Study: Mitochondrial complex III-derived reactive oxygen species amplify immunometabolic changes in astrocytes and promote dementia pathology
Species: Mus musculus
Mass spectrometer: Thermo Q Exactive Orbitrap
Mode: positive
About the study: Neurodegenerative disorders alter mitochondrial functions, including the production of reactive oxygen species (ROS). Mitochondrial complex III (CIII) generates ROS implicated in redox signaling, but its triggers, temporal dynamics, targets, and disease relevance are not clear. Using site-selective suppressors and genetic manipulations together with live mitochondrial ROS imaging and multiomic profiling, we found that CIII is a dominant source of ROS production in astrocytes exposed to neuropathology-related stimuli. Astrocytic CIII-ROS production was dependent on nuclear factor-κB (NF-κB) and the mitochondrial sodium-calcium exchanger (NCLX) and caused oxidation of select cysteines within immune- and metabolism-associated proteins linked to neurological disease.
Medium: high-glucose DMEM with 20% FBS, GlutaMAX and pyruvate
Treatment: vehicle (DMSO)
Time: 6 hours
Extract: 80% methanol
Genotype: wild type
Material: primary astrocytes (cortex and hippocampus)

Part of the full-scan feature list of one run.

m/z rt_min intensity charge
366.144 11.28 2.0e5 -
334.124 11.28 1.3e5 -
97.040 11.28 1.1e5 -
237.196 11.28 8.7e4 -
551.124 11.28 7.9e4 -
842.189 11.28 7.7e4 -
922.256 11.28 7.7e4 -
99.074 11.28 7.7e4 -
336.139 11.28 6.7e4 -
412.112 11.28 6.5e4 -
307.082 11.30 3.1e5 -
820.210 11.30 2.7e5 1
76.021 11.30 2.0e5 -
366.096 11.30 1.5e5 -
330.061 11.30 1.4e5 -
291.064 11.30 1.3e5 -
386.112 11.30 1.2e5 -
275.110 11.30 9.1e4 -
76.020 11.30 8.2e4 -
230.139 11.30 7.6e4 -
326.126 11.30 6.8e4 -
386.068 11.30 6.7e4 -
557.130 11.30 6.7e4 -
213.142 11.30 6.6e4 -
393.068 11.30 6.4e4 -
308.066 11.32 2.4e5 -
326.107 11.32 2.2e5 -
638.143 11.32 1.6e5 -
274.103 11.32 9.4e4 -
202.107 11.32 6.1e4 -
207.078 11.34 2.4e5 -
177.087 11.34 1.4e5 -
639.143 11.34 1.3e5 -
308.119 11.34 1.0e5 -
659.132 11.34 9.0e4 -
127.050 11.34 6.2e4 -
185.058 11.34 6.1e4 -
345.140 11.34 5.5e4 -
148.053 11.36 4.8e5 -
613.212 11.36 3.7e5 1
149.057 11.36 3.5e5 -
635.194 11.36 1.5e5 -
204.086 11.36 7.5e4 -
229.227 11.36 5.7e4 -
82.048 11.36 5.6e4 -
188.091 11.36 5.2e4 -
499.095 11.38 1.5e5 -
175.082 11.38 1.4e5 -
703.573 11.38 1.3e5 1
432.173 11.38 1.1e5 -
159.157 11.38 9.7e4 -
511.178 11.38 9.4e4 -
232.081 11.38 9.0e4 -
811.602 11.38 7.6e4 -
454.155 11.38 7.2e4 -
262.150 11.38 5.2e4 -
477.113 11.40 4.8e5 1
124.024 11.40 2.7e5 -
344.085 11.40 2.5e5 -
275.171 11.40 2.1e5 -
352.054 11.40 1.5e5 -
288.118 11.40 1.3e5 -
556.191 11.40 1.3e5 -
812.609 11.40 1.0e5 -
475.151 11.40 9.9e4 -
94.052 11.40 7.7e4 -
119.083 11.40 5.5e4 -
259.190 11.40 5.2e4 -
252.107 11.42 4.8e5 -
148.072 11.42 3.6e5 -
86.096 11.42 3.5e5 -
252.082 11.42 3.5e5 1
169.058 11.42 3.4e5 -
213.098 11.42 3.4e5 -
265.111 11.42 3.2e5 -
129.066 11.42 3.1e5 -
182.033 11.42 2.6e5 -
214.091 11.42 2.3e5 -
157.074 11.42 2.2e5 -
137.046 11.42 2.0e5 -
189.087 11.42 1.8e5 -
134.081 11.42 1.5e5 -
148.096 11.42 1.4e5 -
353.095 11.42 1.3e5 -
303.177 11.42 1.2e5 -
136.076 11.42 1.1e5 -
106.086 11.42 1.1e5 -
131.081 11.42 1.1e5 -
113.071 11.42 1.1e5 -
290.134 11.42 9.6e4 -
140.082 11.42 9.6e4 -
270.148 11.42 9.2e4 -
319.132 11.42 8.7e4 -
148.107 11.42 8.7e4 -
142.035 11.42 8.5e4 -
287.063 11.42 7.4e4 -
250.105 11.42 7.3e4 -
168.076 11.42 6.3e4 -
335.063 11.44 2.5e5 -
323.181 11.44 1.3e5 -
